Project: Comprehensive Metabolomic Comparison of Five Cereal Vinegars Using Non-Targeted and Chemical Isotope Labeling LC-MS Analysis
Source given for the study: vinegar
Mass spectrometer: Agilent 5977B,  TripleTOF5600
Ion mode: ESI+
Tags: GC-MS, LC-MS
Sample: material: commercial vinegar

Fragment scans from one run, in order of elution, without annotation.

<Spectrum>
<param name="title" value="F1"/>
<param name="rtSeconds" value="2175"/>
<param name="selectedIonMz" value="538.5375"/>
<msms>
  <p MZ="147.063" int="13"/>
  <p MZ="266.016" int="18"/>
  <p MZ="281.055" int="76"/>
  <p MZ="281.282" int="18"/>
  <p MZ="282.055" int="44"/>
  <p MZ="282.269" int="33"/>
  <p MZ="282.287" int="18"/>
  <p MZ="283.050" int="100"/>
  <p MZ="283.281" int="61"/>
  <p MZ="326.968" int="13"/>
  <p MZ="328.970" int="47"/>
  <p MZ="417.034" int="34"/>
  <p MZ="505.107" int="30"/>
  <p MZ="521.151" int="19"/>
</msms>
</Spectrum>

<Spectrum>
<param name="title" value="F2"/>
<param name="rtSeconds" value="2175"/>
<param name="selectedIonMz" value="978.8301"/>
<msms>
  <p MZ="599.485" int="24"/>
  <p MZ="599.514" int="13"/>
  <p MZ="601.501" int="4"/>
  <p MZ="617.517" int="20"/>
  <p MZ="879.742" int="100"/>
  <p MZ="879.802" int="7"/>
  <p MZ="897.757" int="18"/>
  <p MZ="933.752" int="12"/>
  <p MZ="978.843" int="23"/>
</msms>
</Spectrum>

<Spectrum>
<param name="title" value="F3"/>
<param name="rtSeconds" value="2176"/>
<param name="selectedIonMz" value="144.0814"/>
<msms>
  <p MZ="51.025" int="14"/>
  <p MZ="57.938" int="67"/>
  <p MZ="58.943" int="16"/>
  <p MZ="85.942" int="8"/>
  <p MZ="91.054" int="19"/>
  <p MZ="98.098" int="15"/>
  <p MZ="98.961" int="42"/>
  <p MZ="102.044" int="11"/>
  <p MZ="115.053" int="30"/>
  <p MZ="116.054" int="7"/>
  <p MZ="128.053" int="17"/>
  <p MZ="129.061" int="8"/>
  <p MZ="142.065" int="16"/>
  <p MZ="144.082" int="100"/>
</msms>
</Spectrum>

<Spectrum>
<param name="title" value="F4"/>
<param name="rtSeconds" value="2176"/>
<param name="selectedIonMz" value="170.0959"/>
<msms>
  <p MZ="51.026" int="5"/>
  <p MZ="66.052" int="13"/>
  <p MZ="67.057" int="8"/>
  <p MZ="70.066" int="20"/>
  <p MZ="92.052" int="6"/>
  <p MZ="93.058" int="100"/>
  <p MZ="94.064" int="13"/>
  <p MZ="116.063" int="4"/>
  <p MZ="152.071" int="34"/>
  <p MZ="168.078" int="13"/>
</msms>
</Spectrum>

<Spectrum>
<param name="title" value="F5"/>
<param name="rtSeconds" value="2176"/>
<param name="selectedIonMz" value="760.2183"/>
<msms>
  <p MZ="147.069" int="48"/>
  <p MZ="281.055" int="100"/>
  <p MZ="282.048" int="25"/>
  <p MZ="282.058" int="13"/>
  <p MZ="283.061" int="25"/>
  <p MZ="341.017" int="87"/>
  <p MZ="343.006" int="46"/>
  <p MZ="357.081" int="9"/>
  <p MZ="371.095" int="38"/>
  <p MZ="504.108" int="45"/>
  <p MZ="505.106" int="34"/>
</msms>
</Spectrum>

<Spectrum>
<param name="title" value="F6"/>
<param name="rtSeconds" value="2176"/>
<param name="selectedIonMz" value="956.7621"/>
<msms>
  <p MZ="321.233" int="9"/>
  <p MZ="657.493" int="25"/>
  <p MZ="658.506" int="100"/>
</msms>
</Spectrum>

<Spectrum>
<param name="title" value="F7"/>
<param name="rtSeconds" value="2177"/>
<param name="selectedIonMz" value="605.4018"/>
<msms>
  <p MZ="349.163" int="11"/>
  <p MZ="475.324" int="12"/>
  <p MZ="605.396" int="100"/>
</msms>
</Spectrum>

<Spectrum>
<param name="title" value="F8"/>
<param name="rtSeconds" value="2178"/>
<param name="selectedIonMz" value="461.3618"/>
<msms>
  <p MZ="91.050" int="6"/>
  <p MZ="119.086" int="20"/>
  <p MZ="120.092" int="22"/>
  <p MZ="135.079" int="16"/>
  <p MZ="135.086" int="4"/>
  <p MZ="149.024" int="100"/>
  <p MZ="416.218" int="37"/>
  <p MZ="443.314" int="7"/>
</msms>
</Spectrum>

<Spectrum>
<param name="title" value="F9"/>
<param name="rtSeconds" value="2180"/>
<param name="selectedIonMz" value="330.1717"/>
<msms>
  <p MZ="55.059" int="42"/>
  <p MZ="98.988" int="70"/>
  <p MZ="284.290" int="24"/>
  <p MZ="312.177" int="100"/>
</msms>
</Spectrum>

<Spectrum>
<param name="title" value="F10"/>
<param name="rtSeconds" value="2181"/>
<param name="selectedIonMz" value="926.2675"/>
<msms>
  <p MZ="198.221" int="42"/>
  <p MZ="281.045" int="44"/>
  <p MZ="355.070" int="12"/>
  <p MZ="356.067" int="100"/>
</msms>
</Spectrum>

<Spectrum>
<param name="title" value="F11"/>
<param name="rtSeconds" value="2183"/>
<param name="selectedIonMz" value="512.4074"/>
<msms>
  <p MZ="71.088" int="6"/>
  <p MZ="80.950" int="4"/>
  <p MZ="88.081" int="5"/>
  <p MZ="89.059" int="3"/>
  <p MZ="113.137" int="13"/>
  <p MZ="177.110" int="4"/>
  <p MZ="212.238" int="15"/>
  <p MZ="255.232" int="11"/>
  <p MZ="256.260" int="100"/>
  <p MZ="274.284" int="4"/>
  <p MZ="283.261" int="71"/>
  <p MZ="311.252" int="5"/>
  <p MZ="311.299" int="14"/>
  <p MZ="327.197" int="34"/>
</msms>
</Spectrum>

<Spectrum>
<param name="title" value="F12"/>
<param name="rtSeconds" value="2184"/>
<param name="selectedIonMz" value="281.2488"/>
<msms>
  <p MZ="80.949" int="25"/>
  <p MZ="81.038" int="11"/>
  <p MZ="81.073" int="14"/>
  <p MZ="105.076" int="16"/>
  <p MZ="107.083" int="11"/>
  <p MZ="135.086" int="17"/>
  <p MZ="149.023" int="62"/>
  <p MZ="150.030" int="78"/>
  <p MZ="151.028" int="100"/>
  <p MZ="201.047" int="15"/>
  <p MZ="202.045" int="20"/>
  <p MZ="203.054" int="77"/>
  <p MZ="263.159" int="14"/>
  <p MZ="265.011" int="14"/>
</msms>
</Spectrum>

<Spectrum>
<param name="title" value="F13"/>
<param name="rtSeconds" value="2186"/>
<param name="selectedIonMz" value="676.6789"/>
<msms>
  <p MZ="83.088" int="8"/>
  <p MZ="97.102" int="8"/>
  <p MZ="254.830" int="20"/>
  <p MZ="283.258" int="7"/>
  <p MZ="338.346" int="100"/>
  <p MZ="339.324" int="8"/>
  <p MZ="339.341" int="30"/>
  <p MZ="339.355" int="85"/>
</msms>
</Spectrum>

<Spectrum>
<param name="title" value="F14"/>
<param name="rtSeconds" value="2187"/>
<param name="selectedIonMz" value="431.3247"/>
<msms>
  <p MZ="55.057" int="3"/>
  <p MZ="62.980" int="4"/>
  <p MZ="167.079" int="6"/>
  <p MZ="230.044" int="7"/>
  <p MZ="254.819" int="2"/>
  <p MZ="312.288" int="10"/>
  <p MZ="315.190" int="8"/>
  <p MZ="318.125" int="4"/>
  <p MZ="339.347" int="4"/>
  <p MZ="340.344" int="10"/>
  <p MZ="355.069" int="4"/>
  <p MZ="373.217" int="7"/>
  <p MZ="385.308" int="7"/>
  <p MZ="431.331" int="100"/>
</msms>
</Spectrum>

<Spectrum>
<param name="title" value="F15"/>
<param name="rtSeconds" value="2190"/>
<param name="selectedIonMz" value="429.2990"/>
<msms>
  <p MZ="83.087" int="4"/>
  <p MZ="121.101" int="2"/>
  <p MZ="135.116" int="4"/>
  <p MZ="303.312" int="3"/>
  <p MZ="321.311" int="16"/>
  <p MZ="338.342" int="100"/>
  <p MZ="371.174" int="5"/>
</msms>
</Spectrum>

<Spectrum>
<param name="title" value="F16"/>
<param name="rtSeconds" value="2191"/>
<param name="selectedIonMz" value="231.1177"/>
<msms>
  <p MZ="86.064" int="39"/>
  <p MZ="103.057" int="14"/>
  <p MZ="118.064" int="30"/>
  <p MZ="148.084" int="51"/>
  <p MZ="149.071" int="86"/>
  <p MZ="203.119" int="100"/>
</msms>
</Spectrum>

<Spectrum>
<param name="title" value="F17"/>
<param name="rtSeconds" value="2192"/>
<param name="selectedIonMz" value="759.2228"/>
<msms>
  <p MZ="222.083" int="9"/>
  <p MZ="281.043" int="84"/>
  <p MZ="281.066" int="15"/>
  <p MZ="282.048" int="15"/>
  <p MZ="299.060" int="10"/>
  <p MZ="342.012" int="25"/>
  <p MZ="356.056" int="46"/>
  <p MZ="429.086" int="78"/>
  <p MZ="503.100" int="27"/>
  <p MZ="504.121" int="41"/>
  <p MZ="759.227" int="100"/>
</msms>
</Spectrum>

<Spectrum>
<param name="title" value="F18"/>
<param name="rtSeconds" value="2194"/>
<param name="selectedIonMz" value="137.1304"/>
<msms>
  <p MZ="51.031" int="37"/>
  <p MZ="65.042" int="31"/>
  <p MZ="66.043" int="32"/>
  <p MZ="68.980" int="32"/>
  <p MZ="79.059" int="23"/>
  <p MZ="92.056" int="25"/>
  <p MZ="93.060" int="100"/>
  <p MZ="94.062" int="13"/>
  <p MZ="95.059" int="38"/>
  <p MZ="95.085" int="25"/>
  <p MZ="110.016" int="41"/>
  <p MZ="121.076" int="29"/>
  <p MZ="121.090" int="57"/>
</msms>
</Spectrum>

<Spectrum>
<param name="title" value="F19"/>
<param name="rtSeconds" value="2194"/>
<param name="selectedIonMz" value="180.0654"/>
<msms>
  <p MZ="81.035" int="7"/>
  <p MZ="117.070" int="25"/>
  <p MZ="127.057" int="35"/>
  <p MZ="137.026" int="9"/>
  <p MZ="151.059" int="85"/>
  <p MZ="152.048" int="19"/>
  <p MZ="152.063" int="100"/>
</msms>
</Spectrum>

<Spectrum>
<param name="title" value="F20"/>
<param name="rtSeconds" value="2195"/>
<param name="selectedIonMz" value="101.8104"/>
<msms>
  <p MZ="58.067" int="100"/>
  <p MZ="59.061" int="3"/>
  <p MZ="72.084" int="7"/>
  <p MZ="74.097" int="12"/>
</msms>
</Spectrum>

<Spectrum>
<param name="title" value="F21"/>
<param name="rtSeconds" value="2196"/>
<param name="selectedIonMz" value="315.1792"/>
<msms>
  <p MZ="65.038" int="12"/>
  <p MZ="80.950" int="27"/>
  <p MZ="82.950" int="41"/>
  <p MZ="139.113" int="35"/>
  <p MZ="282.061" int="100"/>
</msms>
</Spectrum>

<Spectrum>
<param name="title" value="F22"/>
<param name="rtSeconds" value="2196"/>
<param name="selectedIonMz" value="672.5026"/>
<msms>
  <p MZ="227.128" int="4"/>
  <p MZ="399.232" int="34"/>
  <p MZ="467.358" int="12"/>
  <p MZ="467.381" int="18"/>
  <p MZ="483.353" int="37"/>
  <p MZ="637.465" int="100"/>
  <p MZ="637.500" int="7"/>
  <p MZ="672.501" int="7"/>
</msms>
</Spectrum>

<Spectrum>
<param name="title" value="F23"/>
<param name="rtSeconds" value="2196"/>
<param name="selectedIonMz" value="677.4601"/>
<msms>
  <p MZ="421.212" int="2"/>
  <p MZ="489.324" int="2"/>
  <p MZ="489.355" int="2"/>
  <p MZ="677.463" int="100"/>
</msms>
</Spectrum>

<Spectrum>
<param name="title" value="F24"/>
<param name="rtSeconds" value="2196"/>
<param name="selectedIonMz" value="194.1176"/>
<msms>
  <p MZ="51.027" int="9"/>
  <p MZ="53.045" int="3"/>
  <p MZ="58.067" int="7"/>
  <p MZ="77.037" int="5"/>
  <p MZ="77.041" int="20"/>
  <p MZ="79.056" int="6"/>
  <p MZ="89.040" int="3"/>
  <p MZ="107.051" int="65"/>
  <p MZ="135.044" int="100"/>
  <p MZ="152.061" int="4"/>
</msms>
</Spectrum>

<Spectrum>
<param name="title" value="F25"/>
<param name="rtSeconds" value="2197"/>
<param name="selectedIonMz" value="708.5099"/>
<msms>
  <p MZ="307.113" int="8"/>
  <p MZ="327.068" int="6"/>
  <p MZ="383.130" int="14"/>
  <p MZ="439.180" int="7"/>
  <p MZ="439.214" int="18"/>
  <p MZ="495.241" int="16"/>
  <p MZ="495.253" int="8"/>
  <p MZ="495.264" int="21"/>
  <p MZ="495.282" int="16"/>
  <p MZ="551.329" int="4"/>
  <p MZ="607.379" int="64"/>
  <p MZ="663.450" int="100"/>
  <p MZ="663.491" int="18"/>
  <p MZ="708.509" int="3"/>
</msms>
</Spectrum>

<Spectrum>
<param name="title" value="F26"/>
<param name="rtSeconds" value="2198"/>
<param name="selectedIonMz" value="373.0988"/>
<msms>
  <p MZ="73.049" int="47"/>
  <p MZ="73.058" int="9"/>
  <p MZ="80.951" int="30"/>
  <p MZ="252.954" int="71"/>
  <p MZ="268.982" int="18"/>
  <p MZ="268.999" int="100"/>
  <p MZ="283.037" int="56"/>
  <p MZ="356.119" int="21"/>
</msms>
</Spectrum>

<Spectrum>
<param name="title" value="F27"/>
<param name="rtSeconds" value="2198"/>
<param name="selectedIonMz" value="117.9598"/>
<msms>
  <p MZ="55.057" int="100"/>
  <p MZ="56.050" int="12"/>
  <p MZ="56.055" int="3"/>
  <p MZ="57.062" int="48"/>
  <p MZ="57.936" int="9"/>
  <p MZ="58.068" int="45"/>
  <p MZ="59.933" int="24"/>
  <p MZ="61.032" int="6"/>
  <p MZ="71.070" int="5"/>
  <p MZ="71.075" int="10"/>
  <p MZ="72.049" int="13"/>
  <p MZ="72.084" int="100"/>
  <p MZ="101.060" int="12"/>
</msms>
</Spectrum>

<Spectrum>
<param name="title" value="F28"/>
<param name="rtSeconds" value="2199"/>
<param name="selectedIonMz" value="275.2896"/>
<msms>
  <p MZ="57.071" int="11"/>
  <p MZ="77.037" int="4"/>
  <p MZ="130.072" int="21"/>
  <p MZ="174.057" int="19"/>
  <p MZ="201.045" int="13"/>
  <p MZ="201.055" int="27"/>
  <p MZ="202.050" int="100"/>
  <p MZ="257.255" int="23"/>
</msms>
</Spectrum>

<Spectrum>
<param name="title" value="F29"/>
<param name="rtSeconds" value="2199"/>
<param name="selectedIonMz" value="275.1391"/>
<msms>
  <p MZ="88.077" int="14"/>
  <p MZ="106.085" int="19"/>
  <p MZ="201.044" int="35"/>
  <p MZ="202.038" int="15"/>
  <p MZ="202.052" int="100"/>
  <p MZ="257.255" int="15"/>
  <p MZ="257.272" int="20"/>
</msms>
</Spectrum>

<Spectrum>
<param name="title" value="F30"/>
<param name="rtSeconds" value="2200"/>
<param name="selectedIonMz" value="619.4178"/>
<msms>
  <p MZ="213.120" int="16"/>
  <p MZ="489.339" int="100"/>
</msms>
</Spectrum>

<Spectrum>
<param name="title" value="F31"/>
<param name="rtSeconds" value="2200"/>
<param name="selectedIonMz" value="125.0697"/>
<msms>
  <p MZ="57.938" int="100"/>
  <p MZ="83.059" int="30"/>
  <p MZ="83.939" int="22"/>
  <p MZ="84.043" int="8"/>
  <p MZ="97.948" int="3"/>
  <p MZ="98.958" int="7"/>
  <p MZ="98.963" int="9"/>
</msms>
</Spectrum>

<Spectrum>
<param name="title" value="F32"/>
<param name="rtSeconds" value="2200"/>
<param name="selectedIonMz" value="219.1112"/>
<msms>
  <p MZ="91.053" int="4"/>
  <p MZ="157.100" int="18"/>
  <p MZ="201.133" int="100"/>
  <p MZ="203.141" int="13"/>
</msms>
</Spectrum>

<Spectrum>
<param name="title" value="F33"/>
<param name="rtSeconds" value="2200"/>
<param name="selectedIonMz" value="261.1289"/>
<msms>
  <p MZ="102.128" int="100"/>
  <p MZ="144.078" int="40"/>
</msms>
</Spectrum>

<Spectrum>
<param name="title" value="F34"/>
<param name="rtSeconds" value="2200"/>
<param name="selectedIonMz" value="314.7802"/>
<msms>
  <p MZ="80.950" int="100"/>
  <p MZ="91.062" int="18"/>
  <p MZ="196.865" int="26"/>
</msms>
</Spectrum>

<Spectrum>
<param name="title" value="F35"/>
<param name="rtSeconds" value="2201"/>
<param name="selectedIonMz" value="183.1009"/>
<msms>
  <p MZ="65.041" int="4"/>
  <p MZ="67.938" int="21"/>
  <p MZ="72.086" int="4"/>
  <p MZ="77.038" int="4"/>
  <p MZ="80.976" int="74"/>
  <p MZ="97.967" int="13"/>
  <p MZ="98.985" int="56"/>
  <p MZ="115.053" int="100"/>
  <p MZ="140.048" int="39"/>
  <p MZ="141.059" int="10"/>
  <p MZ="142.064" int="21"/>
</msms>
</Spectrum>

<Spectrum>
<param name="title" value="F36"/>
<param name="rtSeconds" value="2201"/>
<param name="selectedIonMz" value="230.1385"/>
<msms>
  <p MZ="68.054" int="14"/>
  <p MZ="86.059" int="12"/>
  <p MZ="118.066" int="5"/>
  <p MZ="124.088" int="9"/>
  <p MZ="148.087" int="100"/>
  <p MZ="164.076" int="5"/>
</msms>
</Spectrum>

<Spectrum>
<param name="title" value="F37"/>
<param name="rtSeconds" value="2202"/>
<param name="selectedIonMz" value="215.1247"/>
<msms>
  <p MZ="77.038" int="16"/>
  <p MZ="103.052" int="12"/>
  <p MZ="115.057" int="39"/>
  <p MZ="155.072" int="46"/>
  <p MZ="170.101" int="48"/>
  <p MZ="187.115" int="67"/>
  <p MZ="187.126" int="100"/>
</msms>
</Spectrum>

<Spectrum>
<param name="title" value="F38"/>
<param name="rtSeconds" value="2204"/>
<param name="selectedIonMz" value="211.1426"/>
<msms>
  <p MZ="65.039" int="51"/>
  <p MZ="70.069" int="100"/>
  <p MZ="90.037" int="13"/>
  <p MZ="95.080" int="55"/>
  <p MZ="140.051" int="83"/>
  <p MZ="154.076" int="35"/>
  <p MZ="166.057" int="72"/>
  <p MZ="167.060" int="36"/>
  <p MZ="183.076" int="38"/>
  <p MZ="184.086" int="19"/>
  <p MZ="194.059" int="39"/>
  <p MZ="194.073" int="49"/>
  <p MZ="195.087" int="59"/>
  <p MZ="209.080" int="81"/>
</msms>
</Spectrum>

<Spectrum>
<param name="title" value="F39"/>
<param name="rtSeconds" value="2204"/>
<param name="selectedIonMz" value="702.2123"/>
<msms>
  <p MZ="207.034" int="21"/>
  <p MZ="223.051" int="16"/>
  <p MZ="265.020" int="17"/>
  <p MZ="267.003" int="80"/>
  <p MZ="281.052" int="64"/>
  <p MZ="297.084" int="16"/>
  <p MZ="341.020" int="61"/>
  <p MZ="355.073" int="100"/>
  <p MZ="371.090" int="26"/>
  <p MZ="371.111" int="63"/>
  <p MZ="429.079" int="41"/>
  <p MZ="429.103" int="18"/>
  <p MZ="445.102" int="17"/>
  <p MZ="445.136" int="18"/>
</msms>
</Spectrum>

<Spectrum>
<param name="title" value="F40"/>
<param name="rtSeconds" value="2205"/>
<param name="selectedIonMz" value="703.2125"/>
<msms>
  <p MZ="207.032" int="13"/>
  <p MZ="267.007" int="45"/>
  <p MZ="281.045" int="52"/>
  <p MZ="282.057" int="22"/>
  <p MZ="341.018" int="19"/>
  <p MZ="342.006" int="19"/>
  <p MZ="355.068" int="54"/>
  <p MZ="356.077" int="100"/>
  <p MZ="371.098" int="28"/>
  <p MZ="372.113" int="30"/>
  <p MZ="429.091" int="53"/>
  <p MZ="430.079" int="38"/>
  <p MZ="446.109" int="13"/>
  <p MZ="446.126" int="13"/>
</msms>
</Spectrum>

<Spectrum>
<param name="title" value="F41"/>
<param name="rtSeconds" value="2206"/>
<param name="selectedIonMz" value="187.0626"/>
<msms>
  <p MZ="59.933" int="100"/>
  <p MZ="60.938" int="55"/>
  <p MZ="86.945" int="32"/>
  <p MZ="100.957" int="96"/>
  <p MZ="101.963" int="21"/>
  <p MZ="104.927" int="4"/>
  <p MZ="116.952" int="5"/>
  <p MZ="159.069" int="43"/>
</msms>
</Spectrum>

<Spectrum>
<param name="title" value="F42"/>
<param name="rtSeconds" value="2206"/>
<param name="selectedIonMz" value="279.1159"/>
<msms>
  <p MZ="57.073" int="2"/>
  <p MZ="65.042" int="3"/>
  <p MZ="77.040" int="4"/>
  <p MZ="93.035" int="4"/>
  <p MZ="95.005" int="2"/>
  <p MZ="121.028" int="10"/>
  <p MZ="128.063" int="3"/>
  <p MZ="129.072" int="2"/>
  <p MZ="149.023" int="100"/>
  <p MZ="153.073" int="2"/>
  <p MZ="171.038" int="4"/>
  <p MZ="173.053" int="7"/>
  <p MZ="183.037" int="3"/>
  <p MZ="201.047" int="50"/>
</msms>
</Spectrum>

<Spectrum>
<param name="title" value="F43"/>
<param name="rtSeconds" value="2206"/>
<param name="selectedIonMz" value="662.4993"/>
<msms>
  <p MZ="136.060" int="33"/>
  <p MZ="283.266" int="4"/>
  <p MZ="662.499" int="100"/>
</msms>
</Spectrum>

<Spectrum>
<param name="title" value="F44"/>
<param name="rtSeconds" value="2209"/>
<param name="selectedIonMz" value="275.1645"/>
<msms>
  <p MZ="57.076" int="6"/>
  <p MZ="70.066" int="7"/>
  <p MZ="201.043" int="19"/>
  <p MZ="202.050" int="100"/>
  <p MZ="257.261" int="22"/>
  <p MZ="257.277" int="22"/>
</msms>
</Spectrum>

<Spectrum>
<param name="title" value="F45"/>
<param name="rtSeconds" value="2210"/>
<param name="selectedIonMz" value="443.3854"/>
<msms>
  <p MZ="102.129" int="3"/>
  <p MZ="128.067" int="4"/>
  <p MZ="135.119" int="7"/>
  <p MZ="149.018" int="2"/>
  <p MZ="201.111" int="9"/>
  <p MZ="303.271" int="3"/>
  <p MZ="385.184" int="16"/>
  <p MZ="443.386" int="100"/>
</msms>
</Spectrum>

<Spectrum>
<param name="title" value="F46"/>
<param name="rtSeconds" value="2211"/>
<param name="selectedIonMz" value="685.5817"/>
<msms>
  <p MZ="147.071" int="24"/>
  <p MZ="266.999" int="27"/>
  <p MZ="281.041" int="20"/>
  <p MZ="281.054" int="17"/>
  <p MZ="282.049" int="29"/>
  <p MZ="324.989" int="24"/>
  <p MZ="341.016" int="80"/>
  <p MZ="342.018" int="84"/>
  <p MZ="355.071" int="25"/>
  <p MZ="356.063" int="43"/>
  <p MZ="356.084" int="31"/>
  <p MZ="429.079" int="58"/>
  <p MZ="429.103" int="33"/>
  <p MZ="430.087" int="100"/>
</msms>
</Spectrum>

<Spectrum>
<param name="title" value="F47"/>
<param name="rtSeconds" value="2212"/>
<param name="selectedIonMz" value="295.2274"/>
<msms>
  <p MZ="79.057" int="11"/>
  <p MZ="91.059" int="19"/>
  <p MZ="135.116" int="14"/>
  <p MZ="150.095" int="5"/>
  <p MZ="152.067" int="24"/>
  <p MZ="172.084" int="5"/>
  <p MZ="172.094" int="10"/>
  <p MZ="199.036" int="100"/>
  <p MZ="201.038" int="6"/>
  <p MZ="201.051" int="11"/>
  <p MZ="225.127" int="6"/>
</msms>
</Spectrum>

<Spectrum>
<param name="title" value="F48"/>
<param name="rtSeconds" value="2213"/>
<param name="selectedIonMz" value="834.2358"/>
<msms>
  <p MZ="266.985" int="35"/>
  <p MZ="267.005" int="13"/>
  <p MZ="281.051" int="99"/>
  <p MZ="283.049" int="27"/>
  <p MZ="327.962" int="10"/>
  <p MZ="355.077" int="20"/>
  <p MZ="356.075" int="100"/>
  <p MZ="416.022" int="11"/>
  <p MZ="431.079" int="22"/>
  <p MZ="753.528" int="29"/>
</msms>
</Spectrum>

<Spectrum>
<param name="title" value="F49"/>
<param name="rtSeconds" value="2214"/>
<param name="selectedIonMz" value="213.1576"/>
<msms>
  <p MZ="68.048" int="4"/>
  <p MZ="152.047" int="4"/>
  <p MZ="155.058" int="6"/>
  <p MZ="157.069" int="10"/>
  <p MZ="167.054" int="17"/>
  <p MZ="168.069" int="4"/>
  <p MZ="169.073" int="30"/>
  <p MZ="179.058" int="15"/>
  <p MZ="184.087" int="4"/>
  <p MZ="194.068" int="21"/>
  <p MZ="195.091" int="7"/>
  <p MZ="196.085" int="100"/>
  <p MZ="197.093" int="71"/>
  <p MZ="211.098" int="61"/>
</msms>
</Spectrum>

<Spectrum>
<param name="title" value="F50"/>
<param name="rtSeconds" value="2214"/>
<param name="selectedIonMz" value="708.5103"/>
<msms>
  <p MZ="251.049" int="2"/>
  <p MZ="327.077" int="10"/>
  <p MZ="383.141" int="16"/>
  <p MZ="439.203" int="31"/>
  <p MZ="495.259" int="55"/>
  <p MZ="551.283" int="4"/>
  <p MZ="551.327" int="48"/>
  <p MZ="607.391" int="51"/>
  <p MZ="663.450" int="100"/>
  <p MZ="708.518" int="63"/>
</msms>
</Spectrum>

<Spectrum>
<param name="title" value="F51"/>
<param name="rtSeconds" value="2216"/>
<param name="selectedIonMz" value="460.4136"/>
<msms>
  <p MZ="69.070" int="3"/>
  <p MZ="78.048" int="2"/>
  <p MZ="91.058" int="12"/>
  <p MZ="107.084" int="15"/>
  <p MZ="117.070" int="2"/>
  <p MZ="119.087" int="100"/>
  <p MZ="129.050" int="6"/>
  <p MZ="135.078" int="30"/>
  <p MZ="147.063" int="11"/>
  <p MZ="147.115" int="3"/>
  <p MZ="281.139" int="6"/>
  <p MZ="281.148" int="2"/>
  <p MZ="415.219" int="46"/>
</msms>
</Spectrum>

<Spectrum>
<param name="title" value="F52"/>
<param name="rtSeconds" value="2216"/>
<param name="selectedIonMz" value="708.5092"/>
<msms>
  <p MZ="327.073" int="8"/>
  <p MZ="383.138" int="13"/>
  <p MZ="439.184" int="5"/>
  <p MZ="439.201" int="20"/>
  <p MZ="495.271" int="57"/>
  <p MZ="551.323" int="54"/>
  <p MZ="607.390" int="57"/>
  <p MZ="661.317" int="4"/>
  <p MZ="663.448" int="100"/>
  <p MZ="708.501" int="65"/>
</msms>
</Spectrum>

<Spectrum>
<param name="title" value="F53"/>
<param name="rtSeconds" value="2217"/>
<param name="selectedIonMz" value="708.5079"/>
<msms>
  <p MZ="327.075" int="8"/>
  <p MZ="383.142" int="16"/>
  <p MZ="439.200" int="25"/>
  <p MZ="495.266" int="75"/>
  <p MZ="549.571" int="6"/>
  <p MZ="551.322" int="46"/>
  <p MZ="607.388" int="62"/>
  <p MZ="607.436" int="4"/>
  <p MZ="663.450" int="100"/>
  <p MZ="708.500" int="46"/>
</msms>
</Spectrum>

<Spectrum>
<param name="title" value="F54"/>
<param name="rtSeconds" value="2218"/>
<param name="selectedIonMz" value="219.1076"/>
<msms>
  <p MZ="55.056" int="10"/>
  <p MZ="183.118" int="38"/>
  <p MZ="201.125" int="100"/>
  <p MZ="201.141" int="100"/>
  <p MZ="203.144" int="50"/>
</msms>
</Spectrum>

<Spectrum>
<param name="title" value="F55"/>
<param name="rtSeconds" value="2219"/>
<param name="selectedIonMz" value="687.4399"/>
<msms>
  <p MZ="73.044" int="8"/>
  <p MZ="222.080" int="14"/>
  <p MZ="342.043" int="12"/>
  <p MZ="342.986" int="24"/>
  <p MZ="343.007" int="6"/>
  <p MZ="343.020" int="12"/>
  <p MZ="355.056" int="24"/>
  <p MZ="356.067" int="9"/>
  <p MZ="356.082" int="18"/>
  <p MZ="357.042" int="12"/>
  <p MZ="357.065" int="6"/>
  <p MZ="430.076" int="43"/>
  <p MZ="432.084" int="53"/>
  <p MZ="687.447" int="100"/>
</msms>
</Spectrum>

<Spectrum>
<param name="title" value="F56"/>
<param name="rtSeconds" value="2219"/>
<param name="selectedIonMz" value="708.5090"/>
<msms>
  <p MZ="327.076" int="5"/>
  <p MZ="383.154" int="12"/>
  <p MZ="439.202" int="24"/>
  <p MZ="495.263" int="72"/>
  <p MZ="551.327" int="51"/>
  <p MZ="607.387" int="63"/>
  <p MZ="661.335" int="2"/>
  <p MZ="663.456" int="100"/>
  <p MZ="708.511" int="50"/>
</msms>
</Spectrum>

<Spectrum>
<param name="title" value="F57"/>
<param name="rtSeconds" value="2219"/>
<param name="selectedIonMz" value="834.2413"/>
<msms>
  <p MZ="267.995" int="4"/>
  <p MZ="281.045" int="21"/>
  <p MZ="341.017" int="37"/>
  <p MZ="357.081" int="14"/>
  <p MZ="834.237" int="100"/>
</msms>
</Spectrum>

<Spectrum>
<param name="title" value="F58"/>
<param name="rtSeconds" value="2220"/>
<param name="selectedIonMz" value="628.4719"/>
<msms>
  <p MZ="133.086" int="15"/>
  <p MZ="355.082" int="25"/>
  <p MZ="355.217" int="100"/>
  <p MZ="453.369" int="28"/>
  <p MZ="628.477" int="66"/>
</msms>
</Spectrum>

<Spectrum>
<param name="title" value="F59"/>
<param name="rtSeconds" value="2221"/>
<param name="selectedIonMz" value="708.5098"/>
<msms>
  <p MZ="327.080" int="7"/>
  <p MZ="383.140" int="13"/>
  <p MZ="439.200" int="34"/>
  <p MZ="495.265" int="71"/>
  <p MZ="551.326" int="55"/>
  <p MZ="607.387" int="54"/>
  <p MZ="663.454" int="100"/>
  <p MZ="708.514" int="54"/>
</msms>
</Spectrum>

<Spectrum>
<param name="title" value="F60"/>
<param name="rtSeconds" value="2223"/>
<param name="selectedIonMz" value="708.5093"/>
<msms>
  <p MZ="327.080" int="7"/>
  <p MZ="383.140" int="15"/>
  <p MZ="439.202" int="37"/>
  <p MZ="495.265" int="73"/>
  <p MZ="551.331" int="53"/>
  <p MZ="607.392" int="69"/>
  <p MZ="661.327" int="4"/>
  <p MZ="663.451" int="100"/>
  <p MZ="708.512" int="58"/>
</msms>
</Spectrum>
